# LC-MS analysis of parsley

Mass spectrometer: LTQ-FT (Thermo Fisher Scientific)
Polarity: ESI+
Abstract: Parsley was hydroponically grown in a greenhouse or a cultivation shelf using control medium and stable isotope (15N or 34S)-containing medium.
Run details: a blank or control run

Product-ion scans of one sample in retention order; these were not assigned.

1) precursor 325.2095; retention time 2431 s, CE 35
(212.080,2.0)
(213.130,2.9)
(268.143,37.7)
(269.177,100.0)
(278.960,3.1)
(279.981,2.5)
(307.681,2.1)

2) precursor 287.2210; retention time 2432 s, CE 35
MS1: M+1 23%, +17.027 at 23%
(124.879,14.5)
(147.191,8.8)
(149.153,7.0)
(157.156,8.3)
(161.054,6.7)
(175.109,50.0)
(183.210,5.5)
(213.168,12.8)
(222.923,15.5)
(225.084,27.5)
(226.916,9.3)
(231.179,8.4)
(240.878,6.9)
(241.934,5.4)
(246.091,21.1)
(250.746,5.1)
(255.843,5.4)
(259.185,7.3)
(267.049,16.7)
(269.108,100.0)
(270.191,9.5)
(270.889,10.5)

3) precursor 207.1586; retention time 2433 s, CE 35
(89.067,22.3)
(123.059,2.8)
(133.062,54.1)
(145.096,34.1)
(149.165,2.5)
(150.984,100.0)
(165.824,2.6)
(189.108,12.4)

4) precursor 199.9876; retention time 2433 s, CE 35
(158.885,100.0)
(182.088,2.8)

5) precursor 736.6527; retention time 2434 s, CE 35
(668.418,23.8)
(698.869,53.6)
(706.205,100.0)
(718.276,55.5)
(720.420,41.8)
(727.445,50.7)

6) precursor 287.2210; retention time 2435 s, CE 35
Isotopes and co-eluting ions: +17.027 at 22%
(125.012,17.4)
(169.210,7.3)
(175.057,30.3)
(177.073,17.0)
(185.034,10.0)
(186.888,10.4)
(193.065,7.2)
(199.062,24.0)
(203.190,6.4)
(213.251,16.1)
(223.026,11.5)
(224.958,32.6)
(227.228,8.5)
(229.092,8.2)
(241.066,16.0)
(242.135,12.0)
(242.942,6.7)
(246.016,28.2)
(248.745,6.2)
(255.149,8.1)
(269.143,100.0)
(275.712,9.1)

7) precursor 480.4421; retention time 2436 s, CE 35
(311.049,19.4)
(349.234,15.4)
(366.686,11.0)
(407.766,25.0)
(420.991,22.0)
(433.939,10.3)
(434.788,36.0)
(438.881,47.0)
(439.716,15.0)
(444.305,40.8)
(462.829,100.0)
(463.513,32.8)
(465.892,41.1)
(471.789,7.5)

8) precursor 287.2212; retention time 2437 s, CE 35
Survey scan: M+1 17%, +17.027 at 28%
(111.054,33.7)
(121.082,8.6)
(124.988,15.0)
(174.883,76.9)
(176.037,13.1)
(185.011,19.3)
(187.067,44.6)
(189.027,10.8)
(215.080,13.8)
(217.056,9.5)
(222.799,23.8)
(225.081,35.0)
(226.147,11.2)
(228.107,13.5)
(231.271,24.2)
(240.910,37.1)
(242.260,16.9)
(245.899,74.7)
(251.080,21.2)
(255.206,19.3)
(269.188,100.0)
(270.289,47.4)

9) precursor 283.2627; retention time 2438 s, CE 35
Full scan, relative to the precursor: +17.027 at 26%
(81.022,4.4)
(94.981,12.8)
(106.912,4.4)
(108.992,9.3)
(121.001,8.2)
(123.057,5.0)
(124.938,5.6)
(135.041,14.3)
(137.047,6.1)
(149.088,7.4)
(163.138,11.4)
(169.045,5.0)
(177.033,6.9)
(213.180,6.2)
(223.087,4.7)
(229.201,4.7)
(237.058,6.1)
(241.139,5.1)
(242.044,4.5)
(247.096,42.8)
(265.187,100.0)
(266.052,4.2)

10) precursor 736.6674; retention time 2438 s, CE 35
(549.840,100.0)
(640.836,45.3)
(674.467,36.2)
(693.079,91.6)
(695.126,67.6)

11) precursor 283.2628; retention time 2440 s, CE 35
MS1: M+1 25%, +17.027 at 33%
(80.945,5.7)
(93.066,4.0)
(95.046,18.9)
(96.986,6.0)
(107.065,4.2)
(108.978,19.1)
(121.009,9.8)
(123.052,11.1)
(137.129,4.3)
(149.057,14.6)
(151.115,9.4)
(155.101,9.7)
(171.162,5.0)
(177.144,8.8)
(213.255,6.8)
(227.093,8.0)
(237.077,3.7)
(241.171,11.5)
(241.999,4.8)
(247.282,40.4)
(265.133,100.0)
(266.997,5.8)

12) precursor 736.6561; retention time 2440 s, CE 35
(618.443,30.3)
(673.987,9.0)
(695.563,16.6)
(718.194,100.0)
(719.003,24.7)

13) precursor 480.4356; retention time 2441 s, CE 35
(265.186,28.9)
(273.273,28.9)
(381.963,39.7)
(420.379,30.9)
(421.270,28.9)
(427.194,22.6)
(435.815,100.0)
(441.988,74.6)
(445.338,45.8)
(447.860,74.5)
(453.245,90.5)
(462.548,45.5)

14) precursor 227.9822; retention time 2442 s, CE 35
(169.106,3.6)
(170.077,2.5)
(186.912,100.0)
(209.132,7.4)
(210.025,7.7)
(211.128,2.3)

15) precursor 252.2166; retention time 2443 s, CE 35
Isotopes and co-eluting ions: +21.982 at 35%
(97.006,2.5)
(151.146,7.1)
(152.094,2.5)
(196.080,2.8)
(207.080,100.0)
(210.975,36.7)
(229.099,5.8)
(234.071,18.6)
(235.110,16.7)
(235.923,2.9)
(242.749,4.1)

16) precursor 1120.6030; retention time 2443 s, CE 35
(678.323,37.8)
(767.113,66.7)
(777.896,100.0)
(990.239,63.7)

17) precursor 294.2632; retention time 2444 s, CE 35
(173.047,2.5)
(248.999,100.0)
(252.956,2.8)
(276.227,3.1)

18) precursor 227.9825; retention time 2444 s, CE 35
(169.047,5.2)
(170.028,2.9)
(182.078,2.5)
(186.923,100.0)
(191.054,2.7)
(208.982,4.8)
(210.079,12.2)

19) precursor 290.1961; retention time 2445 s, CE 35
(98.915,4.9)
(168.953,8.8)
(172.009,4.0)
(191.158,6.8)
(192.801,20.5)
(200.085,4.0)
(203.035,4.9)
(205.953,4.6)
(214.901,14.7)
(227.012,70.1)
(230.016,20.5)
(232.272,6.1)
(244.180,5.5)
(245.074,48.9)
(247.040,11.0)
(248.742,23.1)
(254.779,25.4)
(265.833,6.1)
(266.756,10.4)
(270.063,4.2)
(272.326,100.0)
(273.101,72.3)

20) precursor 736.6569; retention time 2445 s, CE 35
(591.114,100.0)

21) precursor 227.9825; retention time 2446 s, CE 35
(109.111,2.5)
(169.129,6.4)
(170.066,6.5)
(182.119,2.1)
(186.867,100.0)
(191.247,3.2)
(209.067,8.9)
(210.177,12.4)
(211.171,2.6)

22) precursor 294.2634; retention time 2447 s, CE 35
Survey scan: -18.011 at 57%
(231.146,4.2)
(249.056,100.0)
(252.973,2.3)
(276.151,4.6)
(277.147,2.1)

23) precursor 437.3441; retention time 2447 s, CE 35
(260.321,2.2)
(326.962,3.3)
(391.192,18.6)
(392.143,100.0)
(395.380,7.3)
(401.207,3.3)
(417.246,2.8)
(419.046,6.7)

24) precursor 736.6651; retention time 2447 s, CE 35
(623.184,15.5)
(644.904,26.1)
(677.113,10.9)
(692.891,37.5)
(699.996,15.5)
(718.680,100.0)
(722.995,76.7)

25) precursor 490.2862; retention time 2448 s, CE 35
(221.124,2.6)
(455.215,6.0)
(473.184,100.0)

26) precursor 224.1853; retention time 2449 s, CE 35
(177.958,4.0)
(182.868,78.9)
(200.810,4.3)
(207.017,100.0)
(208.102,9.0)

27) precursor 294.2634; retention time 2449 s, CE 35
(172.997,2.9)
(230.937,3.0)
(249.054,100.0)
(253.014,2.3)
(276.140,6.5)

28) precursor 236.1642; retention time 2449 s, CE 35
(151.022,10.1)
(166.074,100.0)
(180.111,2.9)
(221.123,4.1)

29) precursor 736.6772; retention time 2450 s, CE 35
(517.845,73.1)
(629.337,100.0)
(634.899,67.0)
(645.045,41.8)
(653.814,38.3)
(691.175,53.0)
(707.502,19.5)
(718.262,46.3)

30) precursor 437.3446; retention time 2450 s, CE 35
(148.841,4.9)
(270.194,3.1)
(282.988,2.9)
(299.857,3.1)
(338.032,2.1)
(368.748,2.5)
(379.093,4.0)
(392.219,100.0)
(394.395,2.3)
(395.768,11.5)
(402.024,2.5)
(409.937,4.6)
(418.875,8.8)
(419.986,11.3)
(421.168,9.3)

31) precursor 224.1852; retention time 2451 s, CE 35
(178.218,5.1)
(182.961,71.9)
(200.870,4.2)
(206.995,100.0)
(208.091,9.0)

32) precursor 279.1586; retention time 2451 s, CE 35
(94.965,2.2)
(109.057,2.3)
(148.953,34.0)
(167.065,6.6)
(201.053,4.0)
(202.914,3.4)
(204.915,100.0)
(221.085,4.0)
(235.245,3.1)
(243.244,5.9)
(251.275,3.6)
(261.150,13.3)

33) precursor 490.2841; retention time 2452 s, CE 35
(279.053,3.2)
(427.048,2.7)
(455.219,7.3)
(473.168,100.0)

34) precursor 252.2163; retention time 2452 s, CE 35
(150.965,5.4)
(176.025,2.3)
(206.189,5.9)
(207.216,100.0)
(210.888,27.3)
(224.177,2.9)
(228.938,6.7)
(234.150,15.2)
(235.210,2.9)
(236.094,3.2)

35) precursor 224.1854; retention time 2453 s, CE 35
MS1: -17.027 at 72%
(178.029,2.5)
(182.922,98.9)
(193.097,2.4)
(200.870,6.0)
(207.139,100.0)
(208.098,9.0)

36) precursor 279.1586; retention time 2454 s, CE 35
(92.978,2.3)
(95.058,3.6)
(146.942,2.2)
(149.013,24.4)
(167.045,6.8)
(204.851,100.0)
(220.071,2.0)
(222.909,2.6)
(233.172,4.0)
(237.198,2.9)
(261.307,16.0)

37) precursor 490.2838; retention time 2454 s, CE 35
(279.066,2.3)
(455.138,3.3)
(473.278,100.0)

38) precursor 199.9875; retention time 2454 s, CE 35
(97.030,2.2)
(98.096,2.7)
(111.057,2.2)
(122.044,3.3)
(158.869,100.0)
(181.130,2.7)
(182.044,3.6)

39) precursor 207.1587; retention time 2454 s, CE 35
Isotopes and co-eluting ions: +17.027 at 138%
(88.925,22.1)
(118.997,3.0)
(133.082,42.9)
(145.014,28.4)
(151.039,100.0)
(189.052,9.5)

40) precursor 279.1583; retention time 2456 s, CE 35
(94.974,2.2)
(148.949,45.1)
(166.989,4.8)
(169.154,2.9)
(174.794,2.3)
(204.260,38.3)
(204.935,100.0)
(221.202,6.7)
(223.265,2.4)
(233.214,2.8)
(237.929,6.5)
(261.135,25.0)

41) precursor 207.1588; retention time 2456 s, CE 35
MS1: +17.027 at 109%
(88.956,26.6)
(100.957,2.1)
(106.909,2.4)
(132.967,51.1)
(145.060,36.4)
(150.922,100.0)
(189.022,9.4)

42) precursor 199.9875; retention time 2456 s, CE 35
(97.924,2.3)
(158.821,100.0)
(180.981,3.7)
(182.114,4.8)

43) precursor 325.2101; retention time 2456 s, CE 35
(213.160,2.1)
(268.173,37.2)
(269.245,100.0)
(278.898,3.4)
(307.294,4.3)

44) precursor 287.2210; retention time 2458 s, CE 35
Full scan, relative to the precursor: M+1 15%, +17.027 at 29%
(111.039,5.2)
(134.956,3.9)
(156.889,4.7)
(169.092,3.7)
(172.987,3.9)
(173.893,6.8)
(175.073,14.6)
(176.056,3.7)
(185.200,5.5)
(199.158,14.1)
(223.183,12.2)
(224.987,14.1)
(227.043,5.3)
(231.182,11.5)
(240.922,11.2)
(242.208,16.1)
(243.186,3.9)
(246.151,11.7)
(251.209,6.0)
(255.203,5.6)
(269.261,100.0)
(270.251,8.4)

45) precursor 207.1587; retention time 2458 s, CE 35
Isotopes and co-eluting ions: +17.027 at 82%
(133.023,51.3)
(145.036,32.0)
(151.056,100.0)
(160.976,2.9)
(165.905,2.7)
(189.119,9.5)

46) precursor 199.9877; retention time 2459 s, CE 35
(158.872,100.0)
(180.965,2.3)
(182.034,2.8)
(183.215,2.0)

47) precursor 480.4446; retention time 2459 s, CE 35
(198.076,12.7)
(210.920,14.2)
(255.208,24.3)
(326.672,22.0)
(378.838,26.1)
(433.985,7.4)
(436.846,21.6)
(439.156,11.7)
(444.964,9.9)
(456.919,28.6)
(460.874,12.5)
(462.005,100.0)
(462.950,94.5)
(471.309,11.0)

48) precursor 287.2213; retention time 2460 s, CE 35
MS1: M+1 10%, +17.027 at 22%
(124.980,11.2)
(154.064,3.6)
(157.105,3.9)
(160.993,4.0)
(163.006,4.1)
(169.151,7.6)
(173.018,9.7)
(174.907,34.5)
(186.958,9.4)
(194.906,3.9)
(203.108,3.7)
(224.933,21.9)
(230.113,4.1)
(240.863,13.6)
(243.038,5.5)
(245.864,16.6)
(251.175,9.1)
(255.195,15.2)
(262.828,3.9)
(269.108,100.0)
(270.238,4.2)
(271.047,6.1)

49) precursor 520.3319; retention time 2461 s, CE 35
(353.216,2.2)
(503.200,100.0)

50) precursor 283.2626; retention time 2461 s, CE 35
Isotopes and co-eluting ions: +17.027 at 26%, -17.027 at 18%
(95.064,24.3)
(107.122,3.6)
(109.026,10.4)
(121.101,6.8)
(123.055,4.9)
(125.072,4.5)
(136.848,5.5)
(149.149,10.6)
(151.196,5.2)
(154.981,3.4)
(162.980,5.5)
(171.144,3.2)
(181.112,3.3)
(213.134,7.6)
(225.111,4.6)
(237.072,5.7)
(241.128,3.3)
(241.817,3.6)
(247.272,31.1)
(265.289,100.0)
(266.998,8.2)
(268.155,6.0)

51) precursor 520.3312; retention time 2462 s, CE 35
(503.209,100.0)

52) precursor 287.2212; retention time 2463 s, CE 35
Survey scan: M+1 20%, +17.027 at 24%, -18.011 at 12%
(110.912,15.0)
(124.995,14.4)
(128.908,13.2)
(137.098,11.8)
(161.078,24.1)
(174.864,84.5)
(175.886,9.9)
(177.023,20.8)
(186.956,19.9)
(189.117,17.8)
(199.150,20.7)
(201.022,9.6)
(215.158,12.9)
(225.003,72.2)
(227.094,16.7)
(241.115,9.3)
(245.883,27.1)
(251.124,11.8)
(255.192,9.3)
(269.060,100.0)
(269.875,20.5)
(278.289,18.3)

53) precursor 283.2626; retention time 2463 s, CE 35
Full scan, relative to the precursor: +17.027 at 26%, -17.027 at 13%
(82.917,5.0)
(89.019,4.2)
(94.948,16.7)
(106.921,6.2)
(109.011,9.7)
(120.991,13.2)
(123.083,7.1)
(128.960,3.9)
(135.072,22.1)
(136.987,4.4)
(149.080,19.8)
(151.030,4.4)
(155.079,3.9)
(163.101,13.1)
(165.105,4.8)
(185.182,4.2)
(213.114,4.3)
(222.958,4.4)
(247.214,43.1)
(265.237,100.0)
(267.050,5.3)
(268.139,6.3)

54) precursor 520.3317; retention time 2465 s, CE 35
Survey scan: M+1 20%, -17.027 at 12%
(503.149,100.0)

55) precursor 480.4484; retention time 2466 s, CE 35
(332.392,31.0)
(375.119,18.1)
(381.248,21.1)
(395.041,19.5)
(396.328,68.1)
(399.309,18.2)
(400.109,35.1)
(415.683,18.2)
(417.271,46.6)
(434.073,15.8)
(435.321,25.6)
(438.753,100.0)
(443.657,19.8)
(461.391,16.7)
(462.456,36.6)
(463.369,11.1)
(464.098,35.5)
(465.001,24.1)
(471.178,49.8)

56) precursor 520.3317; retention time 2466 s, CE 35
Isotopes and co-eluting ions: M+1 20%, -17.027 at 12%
(503.751,22.1)
(504.386,100.0)

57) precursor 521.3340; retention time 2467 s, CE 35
(504.192,100.0)

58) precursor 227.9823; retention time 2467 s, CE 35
(169.079,6.8)
(170.194,4.1)
(186.863,100.0)
(193.173,3.1)
(209.208,6.8)
(210.134,7.6)

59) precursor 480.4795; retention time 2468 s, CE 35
(177.017,44.5)
(205.028,26.9)
(266.912,41.8)
(292.105,56.7)
(320.283,64.1)
(394.258,41.8)
(433.907,34.3)
(434.979,100.0)
(439.126,41.7)
(445.143,34.3)
(450.042,36.7)
(462.061,56.5)

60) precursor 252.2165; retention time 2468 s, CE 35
(150.966,4.4)
(176.081,3.9)
(182.065,2.6)
(193.147,4.7)
(207.108,100.0)
(211.026,52.5)
(211.757,3.7)
(216.139,6.5)
(234.251,12.6)
(235.090,3.9)
(235.880,2.6)
